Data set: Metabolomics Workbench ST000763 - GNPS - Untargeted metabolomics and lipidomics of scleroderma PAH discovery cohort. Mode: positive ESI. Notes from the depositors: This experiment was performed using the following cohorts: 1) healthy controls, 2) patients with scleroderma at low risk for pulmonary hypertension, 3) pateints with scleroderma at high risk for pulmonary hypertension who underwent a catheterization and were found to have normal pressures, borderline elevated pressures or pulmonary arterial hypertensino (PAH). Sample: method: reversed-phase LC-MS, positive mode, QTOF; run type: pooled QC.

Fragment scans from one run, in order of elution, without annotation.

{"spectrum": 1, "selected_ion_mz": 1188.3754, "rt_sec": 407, "data": [[760.5731, 76], [770.6010, 28], [782.5605, 71], [782.5899, 37], [783.5743, 41], [786.5937, 23], [787.6046, 30], [808.5686, 24], [810.5752, 23], [810.6037, 94], [832.5801, 25], [832.6060, 34], [833.5956, 24], [834.5996, 100]]}

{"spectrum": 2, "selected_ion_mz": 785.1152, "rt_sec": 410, "data": [[125.0010, 7], [184.0731, 100], [185.0771, 13], [723.5000, 6], [760.5939, 4], [766.6652, 2], [782.5673, 8], [783.5811, 6], [783.5995, 3]]}

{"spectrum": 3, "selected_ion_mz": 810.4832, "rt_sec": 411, "data": [[86.0986, 3], [125.0005, 8], [184.0735, 100], [524.3738, 5], [526.3298, 3], [808.0153, 14]]}

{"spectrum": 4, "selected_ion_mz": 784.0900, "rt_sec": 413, "data": [[125.0012, 3], [184.0734, 100], [185.0750, 7], [601.5358, 2], [760.5851, 3], [765.6158, 3]]}

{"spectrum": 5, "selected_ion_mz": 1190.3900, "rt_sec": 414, "data": [[184.0735, 7], [625.5182, 5], [749.5139, 8], [786.5997, 81], [787.6003, 9], [808.5864, 100], [809.5889, 6], [1190.3835, 53]]}

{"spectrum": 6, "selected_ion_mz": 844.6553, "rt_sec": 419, "data": [[184.0735, 11], [786.6025, 100], [844.6498, 24]]}

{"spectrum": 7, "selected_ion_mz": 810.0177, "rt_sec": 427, "data": [[124.9976, 4], [184.0723, 100], [185.0750, 4], [604.5447, 7], [626.5186, 13], [626.5546, 3], [750.4924, 4], [750.5193, 19], [784.5934, 4], [785.6554, 2], [787.6168, 3], [806.5787, 3], [806.9671, 2], [807.6448, 2]]}

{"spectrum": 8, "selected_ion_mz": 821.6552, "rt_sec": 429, "data": [[184.0739, 100], [185.0765, 15], [762.6027, 7], [763.6055, 94]]}

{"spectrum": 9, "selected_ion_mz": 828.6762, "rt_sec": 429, "data": [[184.0739, 23], [768.5771, 2], [768.6148, 3], [770.6079, 100], [798.5826, 3]]}

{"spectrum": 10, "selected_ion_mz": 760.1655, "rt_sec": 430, "data": [[125.0007, 3], [184.0740, 100], [185.0764, 3], [741.6314, 3]]}

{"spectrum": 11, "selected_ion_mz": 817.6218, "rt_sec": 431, "data": [[184.0735, 84], [185.0759, 2], [465.3468, 12], [757.5048, 2], [758.5236, 15], [759.6400, 100], [799.6651, 8]]}

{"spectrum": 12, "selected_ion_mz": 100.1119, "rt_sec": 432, "data": [[53.0421, 5], [55.0578, 100], [83.0874, 79], [100.1143, 84]]}

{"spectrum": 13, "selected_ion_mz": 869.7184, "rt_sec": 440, "data": [[184.0734, 16], [786.6014, 3], [811.6680, 100], [869.7181, 10]]}

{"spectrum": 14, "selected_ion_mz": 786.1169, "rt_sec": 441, "data": [[124.9996, 3], [184.0734, 100], [767.6456, 4]]}

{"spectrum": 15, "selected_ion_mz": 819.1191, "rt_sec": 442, "data": [[184.0729, 3], [504.3460, 4], [506.3627, 3], [605.5510, 2], [610.5950, 2], [676.9797, 2], [677.9870, 1], [759.5229, 6], [760.5812, 9], [761.5913, 2], [788.6202, 2], [789.5876, 2], [810.5969, 2], [819.1163, 100]]}

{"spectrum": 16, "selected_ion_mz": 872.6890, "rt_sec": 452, "data": [[184.0730, 14], [813.5754, 2], [814.6324, 100]]}

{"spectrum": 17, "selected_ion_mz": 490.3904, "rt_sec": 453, "data": [[55.0597, 2], [83.0874, 8], [100.1135, 67], [149.0264, 4], [169.0878, 2], [279.1668, 2], [391.2840, 5], [430.3764, 2], [490.3962, 100]]}

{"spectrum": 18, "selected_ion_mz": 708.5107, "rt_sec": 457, "data": [[88.1140, 2], [439.2076, 3], [461.0811, 2], [495.2599, 23], [551.3215, 18], [551.3508, 3], [607.3572, 2], [607.3932, 26], [642.5239, 3], [663.4509, 62], [663.5110, 1], [667.2384, 26], [708.5171, 100]]}

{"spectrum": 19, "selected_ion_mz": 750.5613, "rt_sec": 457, "data": [[88.1132, 11], [184.0735, 25], [185.0760, 9], [186.0796, 4], [361.2733, 2], [387.2870, 1], [390.2750, 1], [579.5300, 1], [663.4583, 4], [750.5606, 100]]}

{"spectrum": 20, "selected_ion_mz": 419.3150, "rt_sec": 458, "data": [[127.1490, 4], [149.0249, 21], [162.9447, 6], [222.0160, 5], [262.2539, 16], [275.1638, 11], [410.2958, 10], [410.3309, 10], [419.3120, 100]]}

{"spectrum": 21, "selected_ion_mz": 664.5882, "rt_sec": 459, "data": [[309.3363, 6], [310.3114, 9], [440.2083, 8], [495.2579, 5], [496.2620, 21], [496.2837, 6], [552.3355, 28], [565.5709, 53], [608.3974, 25], [628.5991, 15], [629.5262, 8], [629.5504, 14], [646.6106, 28], [664.5883, 100]]}

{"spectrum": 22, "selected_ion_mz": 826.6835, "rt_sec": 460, "data": [[184.0730, 36], [185.0771, 7], [186.0798, 2], [252.2719, 3], [264.2688, 15], [616.6069, 7], [628.6051, 35], [630.6196, 6], [646.6116, 44], [664.6257, 4], [767.5646, 7], [768.5922, 3], [808.6687, 100], [814.6833, 2]]}

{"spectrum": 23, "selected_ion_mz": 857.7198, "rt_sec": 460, "data": [[184.0730, 16], [792.6014, 4], [798.5032, 4], [799.6637, 100]]}

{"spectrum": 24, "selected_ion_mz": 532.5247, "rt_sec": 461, "data": [[89.0613, 8], [115.0214, 5], [133.0867, 6], [143.0136, 13], [151.0952, 39], [161.0290, 4], [329.2153, 28], [333.2991, 10], [347.2400, 2], [347.3136, 4], [515.3538, 3], [515.4106, 77], [532.5305, 100]]}

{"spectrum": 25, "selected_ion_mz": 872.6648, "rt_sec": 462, "data": [[184.0725, 20], [185.0757, 2], [813.6862, 8], [814.6888, 100]]}

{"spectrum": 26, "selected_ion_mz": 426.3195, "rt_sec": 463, "data": [[86.0947, 2], [100.1119, 1], [118.9192, 1], [136.9311, 2], [162.9470, 18], [162.9815, 1], [222.0188, 3], [264.2709, 11], [383.1659, 1], [396.7880, 2], [402.3034, 1], [404.3232, 3], [417.3159, 13], [426.3209, 100]]}

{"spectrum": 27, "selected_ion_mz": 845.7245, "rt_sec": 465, "data": [[184.0728, 19], [787.5933, 2], [787.6679, 100], [845.7164, 19]]}

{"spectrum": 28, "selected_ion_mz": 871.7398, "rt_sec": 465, "data": [[184.0730, 16], [812.5615, 3], [813.6836, 100], [871.7360, 16]]}

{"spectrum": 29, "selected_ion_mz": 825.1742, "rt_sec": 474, "data": [[184.0737, 100], [641.6107, 23], [652.5932, 5], [653.6122, 5], [764.5911, 5], [765.5900, 32], [776.5894, 11], [777.5731, 7], [777.6098, 11], [811.6656, 8], [813.6799, 34], [813.7073, 17], [814.6780, 56], [825.1644, 67]]}

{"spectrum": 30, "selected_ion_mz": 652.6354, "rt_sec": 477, "data": [[59.0627, 16], [353.2667, 7], [355.2838, 46], [355.3193, 10], [379.2843, 13], [409.3332, 6], [435.3483, 11], [463.3791, 20], [491.4124, 13], [519.4482, 13], [575.4972, 10], [617.5511, 8], [634.6113, 13], [652.6366, 100]]}

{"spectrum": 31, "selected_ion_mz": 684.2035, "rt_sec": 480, "data": [[147.0659, 1], [207.0335, 3], [221.0854, 5], [266.9982, 2], [281.0505, 3], [295.1031, 2], [324.9835, 1], [341.0180, 21], [355.0701, 11], [400.9822, 2], [429.0889, 27], [445.1140, 1], [475.0101, 1], [684.2050, 100]]}

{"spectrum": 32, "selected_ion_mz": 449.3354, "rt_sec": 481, "data": [[59.0623, 72], [59.0875, 2], [350.3501, 3], [407.2393, 6], [411.3202, 1], [419.3020, 2], [419.8108, 12], [420.3198, 24], [420.3503, 3], [428.2990, 3], [449.3376, 100]]}

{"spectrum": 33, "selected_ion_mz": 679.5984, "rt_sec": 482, "data": [[59.0629, 26], [379.2850, 2], [380.2916, 3], [381.3004, 3], [490.3998, 2], [580.5852, 4], [581.5453, 4], [602.5232, 3], [602.5727, 2], [603.5994, 2], [644.5373, 3], [662.5335, 3], [677.4435, 2], [679.6031, 100]]}

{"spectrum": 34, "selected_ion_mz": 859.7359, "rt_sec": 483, "data": [[184.0731, 18], [801.6841, 100], [859.7347, 20]]}

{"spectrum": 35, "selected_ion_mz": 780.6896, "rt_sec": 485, "data": [[184.0737, 13], [250.2528, 11], [252.2694, 7], [264.2690, 100], [282.2791, 8], [361.2740, 5], [575.5054, 9], [588.6087, 7], [597.4866, 37], [600.6093, 52], [602.6251, 17], [618.6193, 23], [721.4784, 54], [745.6306, 12]]}

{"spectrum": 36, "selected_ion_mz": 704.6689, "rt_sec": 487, "data": [[59.0635, 10], [184.0729, 23], [185.0767, 4], [264.2703, 1], [336.2262, 1], [589.5499, 2], [605.6133, 2], [628.5978, 2], [628.6183, 1], [646.6207, 1], [669.5587, 2], [687.5460, 1], [687.6034, 1], [704.6654, 100]]}

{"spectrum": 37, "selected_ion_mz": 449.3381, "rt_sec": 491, "data": [[59.0634, 72], [410.3293, 18], [419.3396, 15], [420.3275, 9], [428.8019, 3], [449.3389, 100]]}

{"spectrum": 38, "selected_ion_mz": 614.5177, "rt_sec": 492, "data": [[100.1134, 23], [266.9975, 2], [281.0172, 5], [313.2737, 6], [327.2919, 8], [341.3130, 4], [415.2673, 3], [489.0621, 3], [535.2866, 3], [549.3440, 3], [563.3435, 3], [579.5336, 31], [597.3837, 4], [614.5163, 100]]}

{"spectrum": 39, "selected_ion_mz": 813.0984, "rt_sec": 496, "data": [[184.0740, 3], [252.2673, 3], [264.2684, 34], [282.2795, 3], [602.6273, 3], [614.6269, 12], [616.6406, 3], [632.6340, 48], [650.6454, 5], [794.6901, 100], [795.6875, 4]]}

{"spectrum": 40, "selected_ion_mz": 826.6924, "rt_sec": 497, "data": [[184.0732, 38], [654.6143, 13], [778.6068, 29], [815.7015, 100], [816.7012, 2]]}

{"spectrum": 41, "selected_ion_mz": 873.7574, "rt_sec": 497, "data": [[184.0733, 16], [815.7021, 100], [873.7527, 18]]}

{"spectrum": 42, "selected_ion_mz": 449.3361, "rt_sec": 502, "data": [[59.0629, 59], [287.2144, 2], [307.1848, 2], [350.3420, 2], [366.1791, 1], [366.2119, 6], [407.2797, 1], [410.3377, 4], [419.3345, 7], [428.3268, 3], [428.8381, 1], [449.3364, 100]]}

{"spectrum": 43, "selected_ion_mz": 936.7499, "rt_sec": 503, "data": [[184.0729, 7], [792.6313, 2], [851.7034, 5], [878.7014, 100], [936.7429, 35]]}

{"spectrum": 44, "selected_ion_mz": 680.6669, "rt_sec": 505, "data": [[59.0629, 15], [381.3007, 7], [383.3173, 8], [407.3125, 2], [435.3458, 4], [437.3639, 2], [463.3777, 2], [491.4100, 3], [547.4791, 3], [551.3266, 2], [604.6017, 4], [607.3909, 4], [663.4567, 10], [680.6663, 100]]}

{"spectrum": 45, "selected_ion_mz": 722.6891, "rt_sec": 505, "data": [[100.1124, 5], [236.2373, 6], [237.2405, 4], [264.2692, 9], [265.2726, 6], [319.2283, 3], [369.3532, 23], [587.5975, 9], [604.6041, 16], [605.6094, 100], [607.5668, 5], [622.6161, 6], [623.6183, 37], [687.5735, 4]]}

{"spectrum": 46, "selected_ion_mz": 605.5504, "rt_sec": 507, "data": [[224.2368, 10], [225.2406, 6], [236.2379, 100], [237.2404, 53], [250.2523, 7], [252.2721, 3], [254.2468, 12], [255.2524, 10], [264.2693, 18], [265.2713, 21], [279.1170, 14], [575.5922, 10], [587.5993, 39], [605.5474, 88]]}

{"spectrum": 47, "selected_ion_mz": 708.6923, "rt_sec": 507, "data": [[59.0636, 9], [60.0631, 3], [410.3477, 3], [495.2621, 5], [551.3338, 5], [593.5251, 3], [593.5498, 8], [593.5825, 6], [607.3970, 4], [630.6260, 5], [631.6266, 3], [663.4460, 11], [663.4676, 5], [708.6870, 100]]}

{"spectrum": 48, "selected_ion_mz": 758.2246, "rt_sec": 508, "data": [[147.0645, 2], [184.0728, 2], [207.0328, 1], [221.0847, 4], [267.0013, 1], [281.0521, 18], [295.1049, 1], [326.9677, 1], [341.0183, 9], [355.0713, 5], [415.0352, 6], [429.0898, 9], [503.1083, 14], [758.2237, 100]]}

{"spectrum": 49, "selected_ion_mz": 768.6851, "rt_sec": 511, "data": [[88.1140, 8], [184.0739, 66], [282.2769, 13], [310.3104, 100], [311.3128, 8], [361.2761, 54], [389.2935, 7], [467.4157, 6], [495.4035, 7], [579.5306, 13], [579.5500, 6], [627.5405, 49], [750.5427, 9], [768.6804, 74]]}

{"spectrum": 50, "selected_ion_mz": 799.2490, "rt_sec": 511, "data": [[59.0635, 6], [184.0759, 16], [185.0788, 1], [337.2759, 2], [670.6141, 18], [745.4890, 4], [760.5763, 12], [760.6292, 6], [769.1102, 2], [780.6071, 2], [782.5524, 11], [799.2591, 100]]}

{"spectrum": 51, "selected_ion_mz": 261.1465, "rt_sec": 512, "data": [[98.9761, 100], [99.9784, 26], [99.9892, 8], [107.0546, 6], [140.0020, 32], [140.9638, 13], [141.0013, 28], [158.9960, 14], [159.0356, 22], [160.0047, 10], [160.0339, 35], [177.0891, 11], [201.0179, 8], [201.0633, 72]]}

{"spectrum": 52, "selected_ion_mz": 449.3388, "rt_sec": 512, "data": [[59.0634, 69], [88.1104, 2], [366.2077, 4], [410.3291, 8], [419.3209, 8], [449.3434, 100]]}

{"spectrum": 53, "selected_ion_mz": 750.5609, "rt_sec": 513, "data": [[88.1141, 6], [100.1131, 1], [101.1106, 1], [284.2961, 1], [285.2929, 1], [310.3103, 8], [615.6234, 1], [632.6303, 1], [632.6495, 4], [633.6337, 13], [633.6583, 1], [650.6461, 5], [651.6456, 34], [750.5593, 100]]}

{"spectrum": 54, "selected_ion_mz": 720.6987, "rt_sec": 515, "data": [[59.0633, 7], [88.1106, 2], [184.0721, 3], [369.3509, 3], [579.5350, 24], [605.5477, 1], [618.5984, 1], [619.6260, 10], [621.6318, 2], [633.6431, 2], [644.6342, 4], [662.5453, 2], [703.5627, 4], [720.7003, 100]]}

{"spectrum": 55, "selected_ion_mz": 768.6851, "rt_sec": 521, "data": [[88.0773, 1], [88.1136, 12], [89.1148, 1], [184.0746, 8], [310.3099, 1], [361.2769, 1], [467.3772, 4], [495.4005, 3], [579.5359, 4], [627.5384, 6], [669.6875, 1], [709.5151, 2], [766.2066, 1], [768.6802, 100]]}

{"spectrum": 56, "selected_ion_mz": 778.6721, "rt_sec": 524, "data": [[100.1124, 4], [193.0174, 1], [221.0479, 6], [237.0441, 1], [461.2920, 2], [473.3307, 10], [489.3277, 1], [491.3441, 1], [713.5809, 1], [718.5842, 1], [725.6068, 2], [743.6268, 34], [761.6344, 4], [778.6669, 100]]}

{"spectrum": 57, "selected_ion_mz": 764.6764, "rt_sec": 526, "data": [[74.0983, 1], [88.1135, 1], [100.1124, 12], [102.1293, 1], [184.0729, 2], [282.2752, 1], [579.5355, 33], [647.6471, 2], [659.6575, 1], [665.6694, 2], [729.5815, 1], [747.5860, 1], [762.2799, 1], [764.6755, 100]]}

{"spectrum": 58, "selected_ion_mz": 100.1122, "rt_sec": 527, "data": [[53.0411, 4], [55.0578, 100], [58.0670, 2], [83.0875, 76], [100.1139, 88]]}

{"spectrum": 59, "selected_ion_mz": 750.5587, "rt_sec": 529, "data": [[264.2682, 15], [265.2722, 9], [282.2782, 2], [603.6265, 2], [615.6259, 8], [632.6331, 22], [633.6373, 100], [650.6456, 7], [651.6480, 34], [750.5594, 25]]}

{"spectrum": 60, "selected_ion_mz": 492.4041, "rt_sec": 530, "data": [[60.0855, 4], [88.1153, 3], [100.1144, 8], [101.1076, 2], [101.1190, 3], [102.1279, 100], [251.0449, 6], [307.1111, 20], [363.1730, 32], [409.2314, 3], [419.2370, 11], [457.1707, 2], [475.2989, 23], [492.4049, 58]]}

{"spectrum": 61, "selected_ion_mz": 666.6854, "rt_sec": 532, "data": [[59.0640, 7], [88.1124, 1], [264.2689, 2], [265.2817, 1], [298.3231, 2], [313.2756, 7], [369.3510, 12], [393.3307, 3], [551.5014, 3], [631.5422, 4], [631.5820, 2], [648.6644, 16], [656.6490, 2], [666.6805, 100]]}

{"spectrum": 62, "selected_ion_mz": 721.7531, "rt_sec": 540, "data": [[59.0633, 20], [88.1120, 9], [100.1111, 4], [184.0732, 10], [337.2687, 5], [451.2183, 15], [580.5408, 37], [604.6226, 5], [604.6524, 5], [622.6459, 100], [634.6458, 11], [658.6473, 6], [686.6024, 10], [721.7565, 63]]}

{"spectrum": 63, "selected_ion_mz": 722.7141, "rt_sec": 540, "data": [[59.0631, 11], [423.3440, 4], [425.3648, 9], [437.3602, 2], [449.3632, 3], [463.3747, 4], [477.3953, 3], [533.4568, 3], [561.4931, 5], [575.5034, 4], [579.5346, 3], [607.5719, 5], [646.6545, 2], [722.7129, 100]]}

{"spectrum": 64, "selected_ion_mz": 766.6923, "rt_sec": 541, "data": [[83.0877, 1], [100.1125, 17], [184.0719, 2], [581.5406, 1], [649.6591, 1], [764.2347, 1], [766.6910, 100]]}

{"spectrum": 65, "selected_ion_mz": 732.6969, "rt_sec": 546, "data": [[88.1135, 13], [184.0735, 13], [369.3518, 3], [370.3532, 3], [371.3565, 2], [393.3491, 1], [411.3794, 1], [435.3866, 1], [547.3364, 1], [634.6594, 1], [645.5976, 1], [697.5980, 3], [715.5272, 1], [732.6970, 100]]}

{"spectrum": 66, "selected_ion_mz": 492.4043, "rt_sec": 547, "data": [[60.0843, 3], [100.1133, 8], [101.1129, 8], [102.1285, 100], [149.0607, 2], [251.0592, 2], [363.1699, 10], [393.3008, 2], [419.2248, 10], [419.2374, 6], [441.8469, 2], [475.1799, 2], [475.2952, 18], [492.4019, 47]]}

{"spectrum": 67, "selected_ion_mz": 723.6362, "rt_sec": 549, "data": [[59.0630, 10], [278.2797, 2], [369.3554, 2], [370.3554, 4], [564.5109, 3], [580.5370, 2], [607.3828, 3], [608.5727, 11], [660.6655, 5], [663.4546, 5], [663.6429, 2], [664.6516, 2], [706.5040, 2], [723.6373, 100]]}

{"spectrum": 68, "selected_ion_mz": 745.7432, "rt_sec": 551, "data": [[88.0768, 25], [88.1135, 100], [184.0755, 3], [640.6281, 2], [680.6313, 3]]}

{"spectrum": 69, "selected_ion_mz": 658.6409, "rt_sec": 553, "data": [[360.3525, 16], [640.6287, 100], [658.6471, 18]]}

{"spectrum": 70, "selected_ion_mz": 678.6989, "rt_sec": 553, "data": [[264.2681, 21], [282.2789, 3], [292.2994, 17], [310.3084, 3], [361.3568, 4], [362.3596, 6], [363.3612, 3], [630.6512, 3], [641.6309, 6], [642.6503, 14], [643.6384, 100], [660.6655, 97], [661.6495, 3]]}

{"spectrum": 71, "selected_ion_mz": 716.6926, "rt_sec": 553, "data": [[59.0631, 18], [88.1130, 1], [282.2774, 1], [609.2668, 1], [716.6910, 100]]}

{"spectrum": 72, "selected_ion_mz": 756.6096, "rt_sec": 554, "data": [[100.1121, 1], [184.0719, 4], [337.2417, 14], [355.2529, 1], [369.3577, 1], [397.2963, 1], [416.3138, 2], [573.4941, 1], [636.5230, 1], [641.5777, 1], [696.5845, 24], [697.4910, 1], [739.6838, 1], [756.6033, 100]]}

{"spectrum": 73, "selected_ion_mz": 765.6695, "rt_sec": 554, "data": [[88.1135, 5], [100.1120, 4], [264.2664, 2], [465.3808, 3], [466.3934, 3], [467.3981, 3], [548.4783, 2], [580.5389, 10], [604.5241, 2], [660.6675, 8], [678.6744, 3], [680.6226, 26], [703.6064, 4], [765.6791, 100]]}

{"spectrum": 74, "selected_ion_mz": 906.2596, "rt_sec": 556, "data": [[147.0652, 1], [207.0317, 1], [221.0843, 3], [267.0007, 1], [281.0510, 5], [295.1029, 1], [341.0181, 5], [355.0703, 13], [415.0359, 1], [429.0909, 19], [503.1063, 2], [577.1236, 1], [889.2403, 1], [906.2594, 100]]}

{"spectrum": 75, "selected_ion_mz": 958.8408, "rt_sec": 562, "data": [[88.1130, 12], [337.2690, 3], [605.5547, 4], [613.4854, 16], [623.5050, 7], [637.4865, 4], [639.4968, 2], [647.5018, 100], [649.5189, 30], [661.4814, 3], [718.6221, 2], [821.4694, 3], [881.5726, 2], [941.7224, 33]]}

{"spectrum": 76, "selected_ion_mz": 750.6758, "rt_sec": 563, "data": [[88.1128, 10], [451.3796, 6], [453.3945, 5], [463.3816, 2], [477.3930, 4], [479.4073, 2], [491.4082, 3], [493.4250, 6], [521.4536, 2], [549.4891, 10], [561.4910, 3], [563.5066, 2], [575.5071, 2], [750.6661, 100]]}

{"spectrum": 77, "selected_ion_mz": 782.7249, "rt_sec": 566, "data": [[88.0773, 4], [88.1129, 25], [184.0731, 73], [551.5059, 6], [577.5183, 4], [599.5003, 9], [723.4897, 11], [782.7136, 100]]}

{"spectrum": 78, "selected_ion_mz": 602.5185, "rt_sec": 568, "data": [[88.0781, 3], [88.1131, 33], [537.2750, 3], [602.5208, 100]]}

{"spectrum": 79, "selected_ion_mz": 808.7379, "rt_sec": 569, "data": [[88.0767, 3], [88.1132, 17], [100.1130, 3], [184.0729, 9], [521.4553, 1], [523.4742, 3], [549.4863, 4], [551.5026, 6], [577.5196, 10], [603.5381, 1], [625.5142, 5], [749.5096, 7], [806.1587, 1], [808.7317, 100]]}

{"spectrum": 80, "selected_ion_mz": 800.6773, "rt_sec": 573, "data": [[88.1179, 1], [184.0730, 9], [392.2938, 1], [499.3785, 1], [501.3943, 7], [520.4974, 2], [527.4064, 9], [527.4429, 1], [529.4425, 1], [577.5167, 26], [742.5855, 1], [782.7214, 1], [795.6461, 5], [800.6683, 100]]}

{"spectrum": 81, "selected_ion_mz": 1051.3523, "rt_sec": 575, "data": [[88.0741, 2], [88.1140, 42], [89.1097, 10], [1051.3575, 100]]}

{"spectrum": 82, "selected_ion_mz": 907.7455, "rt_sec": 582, "data": [[59.0632, 3], [184.0727, 1], [521.4543, 1], [592.5282, 1], [603.5322, 1], [746.6377, 1], [822.6326, 1], [822.6698, 4], [847.6639, 15], [849.6844, 4], [889.8073, 1], [890.5947, 1], [890.8112, 1], [907.7415, 100]]}

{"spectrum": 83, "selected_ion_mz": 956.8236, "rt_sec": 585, "data": [[88.1130, 12], [597.4974, 6], [623.4926, 5], [635.5038, 14], [647.4971, 6], [659.5009, 4], [797.6748, 11], [798.6674, 16], [798.7125, 5], [873.6989, 4], [874.6985, 100], [898.7059, 24], [939.7703, 5], [939.8083, 8]]}

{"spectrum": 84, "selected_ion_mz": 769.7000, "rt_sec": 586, "data": [[467.4065, 5], [468.4108, 9], [469.4169, 13], [470.4211, 8], [494.4272, 9], [495.4310, 12], [496.4344, 10], [523.4653, 4], [524.4661, 4], [551.5022, 4], [578.5217, 4], [579.5245, 9], [580.5294, 10], [769.7014, 100]]}

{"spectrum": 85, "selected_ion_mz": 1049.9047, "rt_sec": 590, "data": [[184.0733, 11], [401.2989, 1], [605.6166, 1], [630.6046, 1], [631.6242, 2], [767.6719, 1], [769.6577, 1], [793.6619, 2], [899.6846, 1], [936.5715, 2], [1031.9082, 10], [1049.9019, 100]]}

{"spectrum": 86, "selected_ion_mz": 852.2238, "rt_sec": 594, "data": [[547.7709, 14], [548.4822, 6], [548.7792, 18], [549.4776, 11], [549.7682, 19], [569.4462, 7], [570.4606, 13], [573.4926, 7], [578.5059, 16], [602.5011, 5], [612.8895, 10], [623.4889, 13], [849.6854, 100], [852.2165, 50]]}

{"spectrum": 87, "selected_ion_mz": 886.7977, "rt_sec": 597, "data": [[59.0635, 12], [275.2016, 6], [575.5035, 12], [577.5187, 13], [587.4621, 8], [589.4876, 5], [599.5109, 5], [600.5084, 3], [603.5314, 4], [606.5085, 4], [613.4810, 15], [868.7941, 3], [869.7231, 100], [869.8027, 4]]}

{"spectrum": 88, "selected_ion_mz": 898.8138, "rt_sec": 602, "data": [[575.5012, 14], [576.5073, 25], [577.5107, 24], [597.4869, 13], [598.4918, 40], [599.4968, 62], [600.5068, 48], [601.5130, 73], [602.5228, 54], [603.5269, 63], [624.5060, 12], [625.5107, 18], [863.7401, 12], [881.7512, 100]]}

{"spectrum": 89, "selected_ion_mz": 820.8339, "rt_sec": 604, "data": [[211.2061, 3], [263.2372, 7], [313.2743, 4], [519.4409, 8], [521.4554, 62], [523.4701, 98], [547.4702, 100], [549.4876, 48], [551.5030, 3], [575.5015, 90], [577.5180, 25], [603.5348, 22], [803.7122, 9], [818.1126, 3]]}

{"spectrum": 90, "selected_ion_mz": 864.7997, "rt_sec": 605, "data": [[74.0977, 1], [88.1134, 4], [100.1132, 5], [549.4926, 8], [551.5045, 8], [577.5200, 20], [579.5325, 1], [584.4760, 1], [591.4957, 1], [829.7515, 1], [847.7331, 4], [864.7919, 100]]}

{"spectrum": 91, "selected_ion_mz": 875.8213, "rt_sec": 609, "data": [[574.4913, 15], [575.4974, 39], [576.5042, 74], [577.5099, 100], [578.5135, 86], [579.5256, 23], [580.5275, 18], [600.5067, 39], [601.5103, 78], [602.5137, 72], [603.5263, 12], [604.5272, 11], [840.7419, 10], [858.7529, 77]]}
